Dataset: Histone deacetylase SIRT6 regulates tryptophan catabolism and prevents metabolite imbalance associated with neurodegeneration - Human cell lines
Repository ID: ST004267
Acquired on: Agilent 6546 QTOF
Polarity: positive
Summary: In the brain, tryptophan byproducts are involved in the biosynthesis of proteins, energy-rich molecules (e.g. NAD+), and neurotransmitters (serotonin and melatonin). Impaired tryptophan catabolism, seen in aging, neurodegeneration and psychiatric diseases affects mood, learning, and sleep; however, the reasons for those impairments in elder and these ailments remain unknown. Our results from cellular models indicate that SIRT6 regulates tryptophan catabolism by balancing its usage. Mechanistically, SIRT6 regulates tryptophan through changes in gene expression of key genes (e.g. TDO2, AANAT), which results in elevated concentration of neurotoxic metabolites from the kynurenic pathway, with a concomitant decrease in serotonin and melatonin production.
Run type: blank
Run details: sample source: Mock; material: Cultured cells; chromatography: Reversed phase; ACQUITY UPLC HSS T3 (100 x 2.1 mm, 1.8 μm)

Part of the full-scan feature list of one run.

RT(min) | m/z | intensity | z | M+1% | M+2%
8.19 | 423.736 | 1.0e5 | 2 | 46 | -
8.19 | 421.258 | 9.5e4 | 2 | 46 | -
8.22 | 534.348 | 5.0e5 | 1 | 28 | 6
8.22 | 539.303 | 1.9e5 | 1 | 27 | -
8.22 | 579.825 | 1.6e5 | 2 | 59 | -
8.22 | 577.348 | 1.1e5 | 2 | 71 | -
8.22 | 517.320 | 9.3e4 | - | - | -
8.22 | 582.303 | 9.0e4 | 2 | 58 | -
8.24 | 403.739 | 1.4e5 | - | - | -
8.24 | 401.261 | 1.2e5 | 2 | 42 | -
8.26 | 601.838 | 1.4e5 | 2 | 57 | -
8.26 | 599.360 | 9.3e4 | 2 | 62 | -
8.26 | 285.180 | 8.0e4 | - | - | -
8.26 | 604.315 | 7.6e4 | 2 | 56 | -
8.30 | 623.851 | 9.4e4 | 2 | 67 | -
8.30 | 425.752 | 8.5e4 | - | - | -
8.30 | 423.274 | 8.0e4 | 2 | 51 | -
8.32 | 578.374 | 4.9e5 | 1 | 30 | 7
8.32 | 583.329 | 1.8e5 | 1 | 31 | -
8.32 | 266.056 | 1.1e5 | - | - | -
8.32 | 561.347 | 8.6e4 | 1 | 34 | -
8.36 | 198.127 | 3.0e5 | 1 | 18 | -
8.38 | 622.400 | 4.1e5 | 1 | 31 | 7
8.38 | 627.355 | 1.3e5 | 1 | 35 | -
8.38 | 322.694 | 9.7e4 | 2 | 31 | -
8.40 | 116.107 | 1.1e5 | - | - | -
8.47 | 130.159 | 1.2e6 | 1 | 10 | -
8.47 | 666.426 | 2.6e5 | 1 | 33 | 8
8.47 | 344.707 | 1.4e5 | 2 | 36 | -
8.47 | 342.230 | 1.4e5 | 2 | 36 | -
8.47 | 333.716 | 9.2e4 | 2 | 31 | -
8.47 | 671.381 | 7.7e4 | 1 | 32 | -
8.53 | 710.452 | 1.6e5 | 1 | 38 | 11
8.53 | 364.243 | 1.6e5 | 2 | 42 | -
8.53 | 366.720 | 1.5e5 | 2 | 39 | -
8.53 | 355.729 | 9.3e4 | 2 | 39 | -
8.55 | 137.059 | 2.6e5 | 1 | 10 | -
8.57 | 386.256 | 1.7e5 | 2 | 42 | -
8.57 | 388.733 | 1.5e5 | 2 | 42 | -
8.57 | 377.742 | 9.9e4 | 2 | 46 | -
8.57 | 754.478 | 9.4e4 | 1 | 39 | -
8.59 | 338.291 | 4.5e5 | 1 | 21 | -
8.63 | 408.269 | 1.9e5 | 2 | 38 | -
8.63 | 410.747 | 1.5e5 | 2 | 46 | -
8.63 | 399.756 | 1.1e5 | 2 | 44 | -
8.68 | 430.282 | 1.6e5 | 2 | 48 | -
8.68 | 432.760 | 1.5e5 | 2 | 45 | -
8.68 | 421.768 | 1.0e5 | 2 | 51 | -
8.68 | 210.112 | 9.4e4 | - | - | -
8.72 | 362.253 | 7.8e4 | 1 | 21 | -
8.74 | 452.295 | 1.6e5 | 2 | 47 | -
8.74 | 454.772 | 1.4e5 | 2 | 47 | -
8.74 | 443.782 | 1.0e5 | 2 | 55 | -
8.78 | 278.211 | 1.6e5 | 1 | 20 | -
8.78 | 474.308 | 1.6e5 | 2 | 52 | -
8.78 | 476.786 | 1.4e5 | 2 | 48 | -
8.78 | 465.795 | 9.7e4 | 2 | 53 | -
8.80 | 496.321 | 1.6e5 | 2 | 49 | -
8.80 | 498.799 | 1.3e5 | 2 | 51 | -
8.80 | 240.149 | 8.4e4 | 1 | 17 | -
8.82 | 487.808 | 9.0e4 | 2 | 54 | -
8.84 | 218.211 | 4.7e5 | 1 | 15 | -
8.84 | 518.334 | 1.5e5 | 2 | 49 | -
8.84 | 520.812 | 1.2e5 | 2 | 55 | -
8.84 | 509.820 | 9.1e4 | 2 | 49 | -
8.88 | 540.347 | 1.2e5 | 2 | 54 | -
8.88 | 542.825 | 9.5e4 | 2 | 57 | -
8.90 | 562.360 | 9.4e4 | 2 | 63 | -
8.93 | 239.089 | 8.0e4 | - | - | -
8.95 | 206.190 | 1.6e5 | 1 | 17 | 101
8.95 | 262.237 | 8.9e4 | - | - | -
8.97 | 140.068 | 3.0e5 | 1 | 7 | -
8.99 | 185.115 | 4.5e6 | 1 | 10 | 1
8.99 | 163.133 | 4.5e6 | 1 | 9 | -
8.99 | 180.159 | 1.1e6 | 1 | 10 | -
8.99 | 107.070 | 3.8e5 | - | - | -
8.99 | 201.088 | 1.3e5 | - | - | -
8.99 | 89.059 | 1.3e5 | - | - | -
9.03 | 240.149 | 2.6e5 | 1 | 18 | -
9.05 | 171.101 | 1.2e5 | - | - | -
9.07 | 333.180 | 1.5e5 | 1 | 21 | -
9.09 | 310.209 | 1.7e5 | - | - | -
9.09 | 270.217 | 1.0e5 | - | - | -
9.09 | 427.288 | 8.3e4 | - | - | -
9.18 | 197.114 | 1.0e5 | - | - | -
9.22 | 229.141 | 2.0e5 | - | - | -
9.22 | 207.159 | 1.5e5 | - | - | -
9.22 | 224.185 | 1.2e5 | - | - | -
9.24 | 216.159 | 1.7e5 | - | - | -
9.24 | 238.141 | 1.2e5 | - | - | -
9.28 | 186.221 | 1.8e5 | 1 | 16 | -
9.30 | 243.074 | 1.9e5 | 1 | 14 | -
9.30 | 160.075 | 9.7e4 | - | - | -
9.34 | 241.068 | 1.5e5 | - | - | -
9.34 | 236.113 | 1.1e5 | - | - | -
9.41 | 273.167 | 1.4e5 | - | - | -
9.41 | 183.078 | 1.4e5 | - | - | -
9.41 | 268.211 | 1.2e5 | - | - | -
9.41 | 251.185 | 9.8e4 | - | - | -
9.41 | 205.060 | 8.3e4 | - | - | -
9.47 | 207.099 | 7.8e4 | - | - | -
9.51 | 312.237 | 9.5e4 | - | - | -
9.51 | 317.193 | 8.3e4 | - | - | -
9.53 | 130.122 | 1.4e5 | - | - | -
9.61 | 269.201 | 1.3e5 | - | - | -
9.64 | 161.096 | 9.7e4 | - | - | -
9.72 | 325.227 | 4.1e5 | 1 | 25 | -
9.80 | 230.175 | 2.5e5 | - | - | -
9.80 | 252.157 | 1.5e5 | - | - | -
9.82 | 361.212 | 2.0e5 | 1 | 29 | -
9.87 | 246.242 | 1.9e5 | - | - | -
9.93 | 216.195 | 2.6e5 | - | - | -
9.93 | 238.177 | 2.0e5 | - | - | -
9.97 | 163.075 | 1.1e5 | - | - | -
10.37 | 244.191 | 1.9e6 | 1 | 16 | 2
10.37 | 266.172 | 1.0e6 | 1 | 14 | -
10.37 | 226.180 | 3.2e5 | 1 | 16 | -
10.37 | 383.251 | 2.0e5 | 1 | 25 | -
10.37 | 509.355 | 1.8e5 | - | - | -
10.37 | 289.248 | 1.1e5 | - | - | -
10.37 | 282.146 | 7.8e4 | - | - | -
10.43 | 144.138 | 1.8e5 | - | - | -
10.62 | 200.164 | 1.3e5 | - | - | -
10.72 | 279.039 | 1.5e5 | - | - | -
10.74 | 213.102 | 8.0e4 | - | - | -
10.78 | 274.274 | 1.2e5 | 1 | 19 | -
10.81 | 213.146 | 1.8e5 | 1 | 13 | -
10.81 | 191.164 | 1.5e5 | - | - | -
10.85 | 158.154 | 8.0e4 | - | - | -
10.87 | 290.268 | 7.5e4 | - | - | -
10.97 | 343.295 | 7.5e5 | 1 | 22 | -
10.97 | 365.277 | 2.1e5 | 1 | 23 | -
10.99 | 367.136 | 1.4e5 | 1 | 21 | -
11.14 | 345.086 | 2.6e5 | 1 | 26 | -
11.14 | 207.135 | 1.1e5 | 1 | 12 | -
11.14 | 185.153 | 9.5e4 | 1 | 17 | -
11.22 | 227.125 | 1.0e5 | - | - | -
11.24 | 158.154 | 1.5e5 | - | - | -
11.26 | 228.195 | 3.9e5 | 1 | 15 | 2
11.26 | 250.177 | 2.9e5 | 1 | 15 | -
11.26 | 214.253 | 8.6e4 | 1 | 15 | -
11.29 | 273.253 | 9.1e4 | 1 | 21 | -
11.33 | 230.247 | 2.4e5 | 1 | 18 | -
11.45 | 658.237 | 7.8e4 | 1 | 27 | -
11.47 | 272.258 | 2.2e6 | 1 | 20 | 2
11.47 | 294.240 | 1.6e5 | 1 | 20 | -
11.49 | 172.169 | 1.4e5 | - | - | -
11.52 | 657.234 | 2.5e5 | - | - | -
11.58 | 244.190 | 8.3e4 | - | - | -
11.60 | 797.938 | 1.1e5 | 2 | 89 | -
11.62 | 158.154 | 7.0e5 | 1 | 11 | -
11.64 | 919.491 | 9.9e4 | - | - | -
11.70 | 271.188 | 1.2e5 | - | - | -
11.72 | 255.159 | 9.4e4 | - | - | -
11.72 | 272.186 | 8.4e4 | - | - | -
11.75 | 214.089 | 1.4e5 | 1 | 15 | -
11.75 | 351.213 | 8.3e4 | - | - | -
11.81 | 270.315 | 7.9e4 | - | - | -
11.87 | 919.993 | 9.2e4 | - | - | -
12.00 | 277.179 | 1.4e5 | - | - | -
12.04 | 172.169 | 7.4e5 | 1 | 11 | -
12.20 | 258.279 | 2.1e5 | 1 | 19 | -
12.23 | 223.096 | 7.5e4 | - | - | -
12.25 | 304.299 | 2.7e5 | 1 | 25 | -
12.27 | 774.446 | 8.8e4 | - | - | -
12.29 | 788.963 | 7.8e4 | - | - | -
12.31 | 366.139 | 1.6e5 | - | - | -
12.35 | 787.959 | 1.6e5 | - | - | -
12.41 | 773.944 | 1.1e5 | - | - | -
12.43 | 393.286 | 6.1e6 | 1 | 23 | 3
12.43 | 421.317 | 4.5e6 | 1 | 27 | 4
12.43 | 398.241 | 3.2e6 | 1 | 26 | 4
12.43 | 773.493 | 1.9e6 | 1 | 48 | 13
12.43 | 376.259 | 1.7e6 | 1 | 24 | 3
12.43 | 768.537 | 5.3e5 | 1 | 47 | -
12.43 | 414.214 | 3.3e5 | 1 | 26 | 9
12.43 | 796.568 | 3.0e5 | 1 | 48 | -
12.43 | 789.465 | 1.5e5 | 1 | 45 | -
12.43 | 497.332 | 1.4e5 | 1 | 30 | -
12.54 | 788.461 | 1.4e5 | - | - | -
12.56 | 460.268 | 2.8e5 | 1 | 31 | -
12.56 | 437.192 | 1.6e5 | 1 | 27 | -
12.56 | 432.237 | 1.4e5 | - | - | -
12.56 | 453.166 | 7.7e4 | - | - | -
12.66 | 111.020 | 2.6e5 | - | - | -
12.66 | 300.289 | 2.0e5 | 1 | 24 | -
12.68 | 288.253 | 2.1e5 | 1 | 20 | -
12.68 | 310.234 | 1.0e5 | 1 | 19 | -
12.68 | 242.284 | 8.1e4 | 1 | 17 | -
12.71 | 227.211 | 9.9e4 | - | - | -
12.73 | 112.018 | 1.0e5 | - | - | -
12.75 | 297.110 | 7.5e4 | - | - | -
12.79 | 91.504 | 3.6e5 | - | - | -
12.83 | 90.507 | 8.9e5 | - | - | -
12.85 | 184.985 | 1.7e5 | - | - | -
12.94 | 244.227 | 1.6e5 | 1 | 18 | -
12.96 | 332.330 | 1.4e5 | 1 | 30 | -
13.02 | 227.164 | 8.2e4 | - | - | -
13.08 | 284.331 | 7.6e5 | 1 | 21 | 2
13.08 | 186.981 | 7.6e4 | - | - | -
